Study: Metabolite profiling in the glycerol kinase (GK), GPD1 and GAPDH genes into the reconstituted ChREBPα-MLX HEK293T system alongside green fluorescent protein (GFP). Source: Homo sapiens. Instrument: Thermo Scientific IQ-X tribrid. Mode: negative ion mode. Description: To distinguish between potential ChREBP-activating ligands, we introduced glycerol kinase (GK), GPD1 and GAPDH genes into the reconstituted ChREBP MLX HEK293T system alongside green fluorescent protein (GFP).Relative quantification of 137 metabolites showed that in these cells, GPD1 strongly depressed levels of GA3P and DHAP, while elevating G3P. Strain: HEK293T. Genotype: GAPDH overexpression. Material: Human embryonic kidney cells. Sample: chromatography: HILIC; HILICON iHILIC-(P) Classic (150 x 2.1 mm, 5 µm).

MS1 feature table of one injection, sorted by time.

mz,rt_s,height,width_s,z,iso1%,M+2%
501.665,293,3.9e4,8,2,38,-
165.019,293,2.9e4,79,1,10,-
170.997,293,2.2e4,17,-,-,-
245.971,293,1.4e4,12,-,-,-
275.047,295,3.2e4,27,1,10,9
254.698,295,2.1e4,15,3,30,-
194.906,295,1.7e4,12,-,-,-
184.002,295,1.3e4,15,-,-,-
148.040,295,1.3e4,47,-,-,-
146.040,296,2.9e4,11,-,-,-
171.066,298,3.2e4,18,-,-,-
152.996,299,9.9e4,12,1,4,-
487.649,299,4.3e4,8,2,40,-
98.967,299,2.4e4,15,-,-,-
158.082,301,1.5e5,9,1,8,-
389.125,301,1.1e5,8,1,15,-
225.024,301,2.5e4,8,-,-,-
101.024,302,1.0e5,9,-,-,-
146.049,302,7.4e4,31,-,-,-
131.084,302,4.8e4,11,1,6,-
71.014,302,3.1e4,8,-,-,-
100.986,302,2.4e4,25,-,-,-
152.023,302,2.2e4,9,-,-,-
96.977,302,2.0e4,9,-,-,-
108.020,302,1.4e4,11,-,-,-
267.073,304,4.1e4,9,1,11,-
146.042,304,2.2e4,15,-,-,-
311.024,304,2.2e4,15,-,-,-
269.054,304,1.6e4,8,-,-,-
116.072,305,1.7e5,9,1,5,-
178.072,305,3.9e4,8,-,-,-
298.079,305,3.3e4,15,1,11,-
187.042,307,9.2e4,9,1,11,-
197.808,307,5.1e4,6,-,-,-
195.811,307,3.7e4,6,-,-,-
295.050,307,3.3e4,18,-,-,-
152.048,307,2.6e4,9,-,-,-
199.805,307,2.6e4,6,-,-,-
186.045,307,2.0e4,8,-,-,-
204.004,307,2.0e4,9,-,-,-
301.085,307,1.4e4,11,-,-,-
146.051,308,6.7e4,20,-,-,-
104.035,310,1.3e5,15,1,3,-
146.052,310,5.8e4,26,-,-,-
117.039,310,1.7e4,29,-,-,-
147.043,310,1.6e4,26,-,-,-
148.050,311,4.9e4,28,-,-,-
134.074,311,2.9e4,8,-,-,-
146.054,311,2.1e4,29,-,-,-
217.073,311,1.4e4,6,-,-,-
217.087,313,3.1e4,20,-,-,-
217.092,313,2.0e4,8,-,-,-
273.145,313,1.5e4,9,-,-,-
218.080,313,1.3e4,9,-,-,-
406.183,313,1.3e4,14,-,-,-
184.098,315,1.0e5,9,1,11,-
196.073,315,8.7e4,11,1,8,-
233.078,315,8.2e4,18,1,11,-
224.023,315,1.9e4,15,-,-,-
158.082,316,8.9e4,9,1,8,-
169.834,316,4.3e4,12,-,-,-
167.836,316,4.1e4,12,-,-,-
256.094,316,3.7e4,14,-,-,-
171.831,316,2.2e4,12,-,-,-
121.041,316,2.1e4,23,-,-,-
343.097,316,1.6e4,17,-,-,-
95.061,316,1.4e4,11,-,-,-
266.089,318,3.4e4,9,-,-,-
302.066,318,3.1e4,11,-,-,-
685.200,318,1.4e4,9,-,-,-
270.898,319,1.8e4,14,-,-,-
199.038,321,1.5e4,11,-,-,-
321.109,322,5.7e4,8,-,-,-
293.114,322,4.5e4,9,1,16,-
274.104,322,3.7e4,18,-,-,-
275.104,322,3.0e4,9,-,-,-
292.104,322,1.6e4,18,-,-,-
361.007,322,1.3e4,11,-,-,-
339.102,322,1.3e4,9,-,-,-
215.033,324,1.4e5,21,1,7,34
159.077,324,3.9e4,11,-,-,-
241.119,324,3.6e4,18,1,14,-
170.997,324,3.5e4,26,-,-,-
228.010,324,3.3e4,21,-,-,-
195.044,324,2.3e4,12,-,-,-
327.102,324,1.6e4,9,-,-,-
307.130,324,1.6e4,8,-,-,-
230.007,324,1.4e4,18,-,-,-
184.020,325,4.1e4,18,-,-,-
201.053,325,2.2e4,9,-,-,-
364.151,325,2.0e4,9,-,-,-
327.181,325,2.0e4,31,-,-,-
286.070,325,1.7e4,11,-,-,-
186.017,325,1.6e4,15,-,-,-
229.048,327,1.4e5,18,1,8,33
100.040,327,4.4e4,18,-,-,-
120.012,327,4.3e4,26,-,-,-
287.125,327,3.4e4,8,-,-,-
187.080,327,3.1e4,12,-,-,-
163.018,327,3.0e4,23,-,-,-
738.341,327,2.8e4,12,1,35,-
206.067,327,2.7e4,18,-,-,-
417.179,327,2.5e4,20,-,-,-
416.149,327,1.8e4,11,-,-,-
87.045,327,1.8e4,20,-,-,-
424.139,327,1.4e4,14,-,-,-
375.023,327,1.4e4,15,-,-,-
169.062,328,1.1e5,11,1,7,-
127.051,328,7.6e4,14,-,-,-
125.072,328,4.6e4,11,-,-,-
194.906,328,3.5e4,29,-,-,-
258.075,328,2.4e4,9,-,-,-
168.836,328,2.1e4,23,-,-,-
170.046,328,1.8e4,12,-,-,-
237.055,328,1.6e4,9,-,-,-
188.070,328,1.4e4,9,-,-,-
145.062,330,8.6e4,14,-,-,-
221.033,330,2.5e4,11,-,-,-
187.082,330,2.3e4,12,-,-,-
143.082,330,1.9e4,11,-,-,-
392.113,330,1.3e4,9,-,-,-
175.054,331,2.0e4,14,-,-,-
172.830,331,1.8e4,18,-,-,-
392.167,331,1.5e4,24,-,-,-
246.109,333,9.2e4,9,1,10,-
184.098,333,9.1e4,9,1,8,7
185.093,333,7.9e4,15,1,8,-
89.022,333,7.2e4,26,-,-,-
215.103,333,5.9e4,17,-,-,-
309.112,333,3.6e4,9,-,-,-
260.096,333,3.1e4,9,-,-,-
376.118,333,2.5e4,8,-,-,-
89.030,333,2.2e4,14,-,-,-
96.977,333,2.0e4,11,-,-,-
94.983,333,1.6e4,14,-,-,-
219.098,334,8.0e4,9,-,-,-
189.088,334,7.6e4,9,-,-,-
304.115,334,3.1e4,12,-,-,-
242.078,334,2.6e4,9,-,-,-
279.012,334,1.8e4,12,-,-,-
402.134,334,1.7e4,14,-,-,-
87.009,336,2.2e5,14,-,-,-
110.899,336,2.0e5,26,-,-,-
278.055,336,2.0e5,8,1,11,35
74.025,336,1.8e5,8,-,-,-
153.030,336,1.8e5,8,-,-,-
113.036,336,1.8e5,18,-,-,-
218.103,336,1.8e5,6,1,9,-
76.970,336,1.7e5,14,-,-,-
232.924,336,1.5e5,32,-,-,-
209.934,336,1.5e5,31,1,11,33
190.054,336,1.3e5,8,1,10,-
265.094,336,1.3e5,8,1,12,-
312.908,336,1.3e5,15,1,27,38
78.959,336,1.3e5,20,-,-,-
411.127,336,1.2e5,8,1,14,-
237.124,336,1.2e5,23,1,17,-
239.059,336,1.1e5,8,1,9,35
169.098,336,1.0e5,41,1,6,-
198.954,336,9.9e4,15,-,-,-
330.167,336,9.5e4,9,-,-,-
259.130,336,9.4e4,23,-,-,-
180.033,336,8.7e4,18,1,6,-
85.004,336,8.4e4,15,-,-,-
330.919,336,8.2e4,18,1,26,41
132.946,336,7.6e4,25,-,-,-
126.031,336,7.3e4,41,-,-,-
129.067,336,7.0e4,8,-,-,-
212.069,336,6.7e4,41,-,-,-
87.056,336,5.9e4,8,-,-,-
237.091,336,5.8e4,8,-,-,-
252.941,336,5.6e4,15,-,-,-
174.947,336,5.3e4,28,-,-,-
277.015,336,5.2e4,9,-,-,-
75.009,336,4.9e4,9,-,-,-
261.041,336,4.7e4,8,-,-,-
246.044,336,4.7e4,20,-,-,-
291.102,336,4.6e4,9,-,-,-
128.040,336,4.6e4,11,-,-,-
128.038,336,4.5e4,6,-,-,-
293.115,336,4.5e4,11,-,-,-
336.898,336,4.5e4,15,1,18,-
135.945,336,4.4e4,41,-,-,-
102.056,336,4.3e4,18,-,-,-
190.018,336,4.2e4,8,-,-,-
212.928,336,4.1e4,15,-,-,-
201.088,336,4.0e4,20,-,-,-
116.017,336,4.0e4,17,-,-,-
276.931,336,3.9e4,17,-,-,-
311.912,336,3.9e4,15,-,-,-
154.975,336,3.8e4,29,-,-,-
160.007,336,3.8e4,31,-,-,-
258.921,336,3.6e4,18,-,-,-
190.072,336,3.6e4,8,-,-,-
454.159,336,3.6e4,15,-,-,-
178.018,336,3.5e4,9,-,-,-
234.931,336,3.4e4,15,-,-,-
158.028,336,3.4e4,20,-,-,-
114.020,336,3.3e4,28,-,-,-
71.014,336,3.2e4,9,-,-,-
